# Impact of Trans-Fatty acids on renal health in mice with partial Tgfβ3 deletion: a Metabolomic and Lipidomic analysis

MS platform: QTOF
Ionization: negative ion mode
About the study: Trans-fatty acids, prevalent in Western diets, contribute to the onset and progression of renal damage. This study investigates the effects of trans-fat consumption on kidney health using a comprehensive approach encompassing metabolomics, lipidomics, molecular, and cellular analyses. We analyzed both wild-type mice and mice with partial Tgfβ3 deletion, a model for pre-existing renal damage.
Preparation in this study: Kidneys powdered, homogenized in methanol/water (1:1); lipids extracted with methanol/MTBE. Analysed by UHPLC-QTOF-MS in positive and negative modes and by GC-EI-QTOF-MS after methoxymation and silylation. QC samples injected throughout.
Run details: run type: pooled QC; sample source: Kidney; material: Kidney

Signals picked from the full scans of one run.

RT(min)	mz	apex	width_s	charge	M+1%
16.48	110.983	1.3e3	10	-	-
16.48	936.526	1.3e3	38	-	-
16.48	149.907	1.1e3	111	-	-
16.48	164.895	1.1e3	56	-	-
16.48	180.900	1.0e3	24	-	-
16.50	730.573	1.5e3	42	-	-
16.50	782.565	1.4e3	26	-	-
16.50	114.949	1.1e3	43	-	-
16.51	946.587	2.8e3	17	1	61
16.51	924.587	2.0e3	79	1	54
16.51	662.573	1.5e3	16	-	-
16.51	1178.779	1.1e3	7	-	-
16.51	848.538	1.1e3	25	-	-
16.53	846.666	3.3e3	12	1	51
16.53	938.481	1.3e3	18	1	52
16.53	842.614	9.9e2	6	-	-
16.55	964.461	2.2e3	16	-	-
16.55	820.544	2.0e3	21	-	-
16.55	954.511	1.4e3	22	-	-
16.55	938.502	1.1e3	15	-	-
16.56	963.458	1.6e3	17	-	-
16.56	966.465	1.4e3	19	-	-
16.56	937.524	1.0e3	8	1	87
16.58	880.509	1.5e3	22	-	-
16.58	890.583	1.4e3	30	-	-
16.58	912.525	1.1e3	13	-	-
16.60	270.972	1.7e3	228	-	-
16.60	747.562	1.4e3	62	-	-
16.60	937.478	1.3e3	19	-	-
16.60	955.513	1.1e3	15	-	-
16.60	965.467	1.0e3	14	-	-
16.60	1032.451	1.0e3	15	-	-
16.61	990.709	2.2e3	16	1	61
16.61	852.656	1.6e3	15	-	-
16.61	862.530	1.0e3	20	-	-
16.63	966.102	2.2e3	4	-	-
16.63	964.139	1.3e3	157	-	-
16.63	881.499	1.2e3	16	-	-
16.63	160.842	1.0e3	29	-	-
16.66	948.588	1.7e3	68	-	-
16.66	740.367	1.3e3	14	-	-
16.68	841.615	3.5e3	63	-	-
16.68	729.474	2.4e3	12	-	-
16.68	738.369	1.9e3	15	-	-
16.68	703.475	1.4e3	16	-	-
16.68	750.397	1.3e3	13	-	-
16.68	94.917	1.2e3	59	-	-
16.68	906.596	1.2e3	7	-	-
16.70	728.554	3.5e3	28	-	-
16.70	844.603	1.3e3	14	-	-
16.70	131.951	1.2e3	36	-	-
16.70	145.897	1.2e3	103	-	-
16.70	695.545	1.0e3	11	-	-
16.71	150.962	1.3e3	273	-	-
16.73	748.398	3.0e3	17	1	50
16.73	858.525	1.3e3	48	1	62
16.73	770.555	1.1e3	9	-	-
16.76	844.647	3.7e3	12	1	52
16.76	751.494	1.2e3	17	-	-
16.78	765.512	1.9e3	20	-	-
16.78	800.557	1.7e3	31	-	-
16.78	729.560	1.5e3	26	-	-
16.78	798.645	1.5e3	13	1	65
16.78	872.681	1.1e3	12	1	80
16.80	794.463	3.2e3	19	1	48
16.80	785.437	1.5e3	21	-	-
16.80	842.619	1.1e3	46	-	-
16.81	790.384	3.7e3	23	1	54
16.81	874.603	3.1e3	16	1	60
16.81	986.713	1.3e3	12	1	73
16.81	824.546	1.2e3	77	-	-
16.81	948.157	1.2e3	120	-	-
16.83	1032.719	3.6e3	12	1	63
16.83	789.388	2.6e3	20	-	-
16.83	868.607	1.4e3	28	-	-
16.83	801.562	1.0e3	23	-	-
16.85	248.965	1.2e3	50	-	-
16.85	786.431	1.1e3	19	-	-
16.86	420.845	1.2e3	64	-	-
16.88	688.588	2.1e3	19	1	49
16.90	832.442	2.3e3	17	1	50
16.90	876.676	2.1e3	12	1	65
16.90	1017.728	1.3e3	13	-	-
16.90	225.006	1.0e3	35	-	-
16.91	822.414	2.8e3	18	1	48
16.91	803.490	1.8e3	17	1	62
16.91	130.942	1.0e3	8	-	-
16.93	737.492	2.1e3	9	1	51
16.93	777.486	1.4e3	17	-	-
16.93	126.936	1.2e3	162	-	-
16.93	98.938	1.1e3	228	-	-
16.93	92.902	1.1e3	8	-	-
16.95	828.094	2.5e3	125	-	-
16.96	1024.660	1.3e3	18	-	-
16.96	198.892	1.1e3	29	-	-
16.98	812.386	1.7e3	20	-	-
17.00	199.900	2.6e3	303	-	-
17.00	224.965	2.0e3	195	-	-
17.00	968.101	1.9e3	113	1	63
17.00	932.598	1.7e3	44	-	-
17.00	975.572	1.5e3	28	-	-
17.00	1178.777	1.2e3	11	-	-
17.00	340.985	1.1e3	75	-	-
17.00	1010.550	1.1e3	27	-	-
17.00	902.600	1.1e3	30	-	-
17.00	818.068	1.0e3	58	-	-
17.01	769.622	1.2e3	20	-	-
17.03	754.076	2.5e3	366	-	-
17.03	898.632	2.2e3	26	1	44
17.03	681.058	1.9e3	386	-	-
17.03	968.577	1.6e3	36	1	66
17.03	967.104	1.6e3	109	-	-
17.05	866.621	3.3e3	62	-	-
17.05	901.596	2.8e3	36	-	-
17.05	965.616	1.1e3	25	1	71
17.05	878.512	1.0e3	39	-	-
17.06	1022.175	1.6e3	185	1	99
17.06	772.582	1.5e3	39	1	45
17.06	1009.553	1.3e3	34	-	-
17.08	770.570	3.4e3	25	1	55
17.08	974.567	1.4e3	32	-	-
17.10	835.618	2.3e3	45	-	-
17.10	962.140	1.7e3	123	-	-
17.10	1026.128	1.5e3	58	-	-
17.10	99.945	1.2e3	7	-	-
17.10	888.119	1.2e3	489	-	-
17.10	201.896	1.1e3	73	-	-
17.10	814.102	1.0e3	106	-	-
17.11	680.057	3.0e3	387	-	-
17.11	906.616	1.7e3	52	-	-
17.11	444.019	1.1e3	33	-	-
17.13	702.544	2.9e3	16	1	40
17.13	295.992	1.6e3	125	-	-
17.15	1038.154	1.8e3	171	-	-
17.15	166.866	1.6e3	314	-	-
17.15	830.094	1.6e3	247	-	-
17.15	1198.804	1.6e3	9	1	72
17.15	592.053	1.0e3	31	-	-
17.18	756.075	1.3e3	381	-	-
17.20	905.621	2.8e3	24	-	-
17.20	831.093	9.8e2	27	-	-
17.21	850.672	3.0e3	24	1	34
17.23	1084.711	1.7e3	11	1	51
17.23	1069.635	1.2e3	10	1	68
17.23	311.960	1.2e3	12	-	-
17.25	816.611	3.2e3	52	-	-
17.25	966.099	2.5e3	43	-	-
17.26	729.490	3.6e3	16	1	49
17.26	1053.149	2.2e3	176	-	-
17.26	741.510	1.6e3	14	1	58
17.26	727.495	1.2e3	16	-	-
17.26	1000.582	1.2e3	46	-	-
17.28	760.434	2.7e3	16	1	55
17.30	817.639	3.6e3	35	1	54
17.30	685.561	1.5e3	24	-	-
17.31	770.463	2.9e3	13	1	44
17.33	765.388	2.4e3	19	-	-
17.33	180.917	1.4e3	169	-	-
17.36	844.547	2.2e3	15	1	53
17.36	1001.586	1.3e3	33	-	-
17.38	847.653	2.0e3	33	-	-
17.38	386.983	1.2e3	30	-	-
17.41	1036.156	2.4e3	185	1	86
17.41	960.602	1.7e3	19	1	59
17.43	923.647	3.8e3	40	-	-
17.43	1027.127	1.2e3	60	-	-
17.46	375.951	2.5e3	50	-	-
17.46	258.916	1.2e3	18	-	-
17.46	327.184	1.1e3	261	-	-
17.48	824.428	1.2e3	15	-	-
17.48	1039.153	1.1e3	97	-	-
17.48	123.878	1.1e3	9	-	-
17.50	329.030	1.5e3	55	-	-
17.50	430.007	1.1e3	100	-	-
17.51	534.019	1.4e3	74	-	-
17.51	907.620	1.1e3	37	-	-
17.53	858.663	3.1e3	16	1	44
17.53	328.956	2.2e3	50	-	-
17.53	129.867	1.3e3	81	-	-
17.53	670.029	1.2e3	55	-	-
17.55	310.965	2.4e3	431	-	-
17.55	681.579	2.4e3	13	1	56
17.55	746.527	1.1e3	9	-	-
17.56	753.477	3.5e3	14	1	48
17.56	1028.124	1.6e3	35	1	61
17.56	618.583	1.4e3	13	-	-
17.56	796.558	1.2e3	6	-	-
17.56	1102.141	1.0e3	26	-	-
17.58	1052.149	3.6e3	181	-	-
17.58	355.029	3.1e3	50	-	-
17.58	755.077	1.8e3	327	-	-
17.58	162.839	1.5e3	82	-	-
17.58	521.992	1.3e3	55	1	55
17.58	142.897	1.2e3	121	-	-
17.58	732.576	1.1e3	15	-	-
17.58	889.121	1.0e3	64	-	-
17.58	161.894	9.8e2	26	-	-
17.60	281.007	3.2e3	20	-	-
17.60	1040.127	2.0e3	186	-	-
17.60	449.972	1.1e3	27	-	-
